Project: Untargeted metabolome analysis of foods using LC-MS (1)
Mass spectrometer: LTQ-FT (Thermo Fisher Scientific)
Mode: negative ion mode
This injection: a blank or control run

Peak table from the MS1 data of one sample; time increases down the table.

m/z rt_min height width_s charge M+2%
403.216 73.93 9.3e2 89 - -
371.226 74.08 2.4e3 45 - -
789.194 74.13 2.2e3 33 - -
920.721 74.13 1.2e3 30 - -
1112.663 74.13 7.5e2 39 - -
339.236 74.18 1.8e3 15 1 -
424.971 74.18 1.0e3 39 - -
1381.057 74.23 1.4e3 15 - -
304.203 74.23 1.1e3 15 - -
552.075 74.23 8.2e2 86 - -
355.231 74.28 1.0e3 94 - -
221.842 74.28 8.7e2 172 - -
271.228 74.33 1.1e3 122 - -
281.082 74.33 8.0e2 21 - -
359.262 74.39 1.2e3 67 - -
460.361 74.39 9.7e2 21 - -
789.176 74.44 2.3e3 33 - -
552.428 74.44 1.9e3 21 - -
285.190 74.44 1.8e3 30 - -
424.947 74.44 1.7e3 15 - -
405.268 74.44 9.1e2 99 - -
502.210 74.48 1.2e3 42 - -
460.355 74.48 1.1e3 15 - -
309.171 74.48 9.7e2 15 - -
491.133 74.53 1.1e3 24 - -
303.218 74.58 1.6e3 79 - -
269.176 74.58 8.1e2 88 - -
299.259 74.58 7.4e2 18 - -
552.444 74.63 1.8e3 24 - -
424.964 74.63 1.6e3 33 - -
502.230 74.63 1.1e3 18 - -
1104.875 74.63 1.0e3 21 - -
428.065 74.74 1.5e3 58 - -
502.218 74.74 1.1e3 77 - -
394.601 74.79 1.7e3 15 - -
403.252 74.79 1.4e3 102 - -
460.366 74.79 1.1e3 48 - -
920.714 74.79 1.1e3 49 - -
430.062 74.79 1.0e3 55 - -
433.012 74.79 9.6e2 18 - -
